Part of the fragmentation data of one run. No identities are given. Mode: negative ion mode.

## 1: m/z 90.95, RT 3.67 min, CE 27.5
58.99(5),
71.00(6),
88.97(4),
90.89(100)

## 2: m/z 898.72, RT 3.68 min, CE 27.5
785.65(9),
839.67(6),
854.56(12),
855.34(6),
861.78(37),
862.54(9),
868.17(5),
876.70(100),
877.54(16),
883.47(5)

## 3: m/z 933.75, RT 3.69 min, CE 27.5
591.36(8),
681.34(15),
682.02(15),
701.21(8),
710.18(100),
711.05(21),
758.59(7),
767.75(8),
834.10(7),
924.71(14)

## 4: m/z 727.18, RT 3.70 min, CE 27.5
695.83(12),
696.60(8),
700.24(12),
703.61(12),
706.89(21),
708.11(10),
711.21(100),
712.14(8),
713.68(8),
715.87(7)

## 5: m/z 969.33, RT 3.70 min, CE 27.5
717.15(13),
942.50(6),
943.15(5),
947.81(3),
948.66(100),
950.97(3),
951.85(2),
954.44(26),
955.18(25),
957.42(11)

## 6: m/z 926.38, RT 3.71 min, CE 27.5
653.48(3),
668.48(5),
903.49(2),
906.30(2),
910.90(2),
911.65(100),
912.97(3),
917.72(3)

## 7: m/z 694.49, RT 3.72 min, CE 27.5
395.43(2),
672.14(8),
672.95(7),
679.09(3),
679.85(2),
683.51(100),
684.50(3)

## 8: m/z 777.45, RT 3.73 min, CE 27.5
708.05(3),
717.12(11),
726.10(10),
727.03(2),
757.64(14),
758.45(3),
761.32(9),
762.03(100),
764.16(12),
766.12(6)

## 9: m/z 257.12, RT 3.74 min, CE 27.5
195.11(45),
196.19(6),
239.13(100),
240.19(15)

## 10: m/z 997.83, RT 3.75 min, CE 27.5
710.22(8),
719.13(16),
745.60(40),
746.51(11),
765.12(15),
773.40(25),
774.28(100),
774.98(23),
897.74(11),
988.41(14)

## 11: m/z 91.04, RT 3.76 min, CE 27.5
58.92(7),
70.99(6),
88.93(4),
90.97(100)

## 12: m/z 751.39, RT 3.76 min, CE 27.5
506.76(8),
516.71(11),
674.12(11),
696.18(27),
707.12(48),
717.98(99),
731.77(9),
736.01(100),
739.84(14),
740.51(8)

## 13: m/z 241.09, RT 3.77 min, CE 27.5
197.93(100),
199.01(16),
241.13(3)

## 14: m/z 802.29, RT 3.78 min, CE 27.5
686.97(6),
754.04(5),
757.88(57),
764.25(17),
768.84(100),
775.59(25),
776.41(7),
779.96(11),
786.69(29),
787.53(7)

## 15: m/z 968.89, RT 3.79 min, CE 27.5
710.07(24),
719.51(17),
738.72(26),
745.74(100),
764.58(13),
772.95(16),
773.91(82),
774.66(58),
869.14(16),
951.29(13)

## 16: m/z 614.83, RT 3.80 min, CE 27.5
423.51(9),
487.38(3),
570.58(8),
571.30(2),
577.12(5),
581.64(100),
599.34(54),
601.44(12),
603.66(14),
604.31(5)

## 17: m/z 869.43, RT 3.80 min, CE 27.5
522.41(3),
528.35(3),
618.48(4),
659.43(4),
694.39(4),
738.38(100),
739.40(37)

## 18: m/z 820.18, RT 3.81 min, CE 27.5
487.31(14),
702.11(15),
769.89(16),
775.79(100),
776.62(9),
793.33(8),
801.80(11),
802.43(17),
804.01(8),
808.01(42)

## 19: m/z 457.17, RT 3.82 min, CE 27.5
311.14(7),
313.15(18),
314.23(4),
343.16(20),
345.11(100),
346.13(19),
375.13(57),
376.15(13),
377.20(99),
378.17(20)

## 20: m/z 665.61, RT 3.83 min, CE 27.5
487.24(4),
628.08(5),
632.43(100),
633.20(9),
649.33(4),
652.06(6),
653.31(5)

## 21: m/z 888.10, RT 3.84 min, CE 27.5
487.40(33),
825.60(45),
826.63(21),
843.18(74),
843.82(100),
869.04(21),
869.74(32),
870.36(27),
875.48(31),
876.10(33)

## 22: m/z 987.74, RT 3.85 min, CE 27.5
728.64(19),
756.32(9),
757.16(17),
764.17(84),
791.48(9),
792.70(100),
793.70(10),
876.30(22),
887.62(10),
888.35(11)

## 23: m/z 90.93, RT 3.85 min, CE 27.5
58.97(6),
70.88(8),
88.95(3),
90.96(100)

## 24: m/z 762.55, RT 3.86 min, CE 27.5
739.35(39),
739.96(37),
742.68(28),
743.72(40),
744.33(49),
746.20(13),
746.88(100),
747.51(55),
750.62(27),
751.39(73)

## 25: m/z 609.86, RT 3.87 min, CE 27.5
587.95(17),
590.51(14),
591.54(33),
594.07(100),
594.98(40),
596.07(10),
596.76(92),
597.67(93),
598.81(14),
600.05(38)

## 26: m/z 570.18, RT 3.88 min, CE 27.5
376.15(38),
377.27(6),
388.11(4),
390.31(3),
408.16(100),
409.18(18),
432.18(4),
538.40(9),
539.30(3),
552.23(3)

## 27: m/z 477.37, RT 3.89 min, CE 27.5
233.12(2),
343.35(3),
391.34(100),
392.31(20),
415.27(67),
416.34(14),
433.35(3),
459.26(51),
460.36(9),
462.43(3)

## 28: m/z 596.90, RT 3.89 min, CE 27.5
423.44(10),
556.08(7),
563.47(7),
573.65(8),
576.99(8),
578.43(36),
580.59(5),
581.42(17),
585.00(44),
585.90(100)

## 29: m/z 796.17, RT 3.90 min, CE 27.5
755.47(70),
759.48(29),
765.22(75),
765.96(35),
771.42(36),
775.28(47),
779.89(77),
780.77(54),
781.73(62),
785.98(100)

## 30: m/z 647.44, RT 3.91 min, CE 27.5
602.67(15),
606.98(33),
611.79(16),
614.12(39),
628.20(21),
629.17(22),
631.19(20),
634.20(26),
635.39(100),
636.16(48)

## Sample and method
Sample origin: Rattus norvegicus
Instrument: Thermo Q Exactive Orbitrap
Method: negative mode, reversed phase C18-PFP
Material: brain tissue
Sample: chromatography: Reversed phase; ACE Excel 2 C18-PFP (100 x 2.1mm, 2um)
Title: Cocaine administration and withdrawal
Accession: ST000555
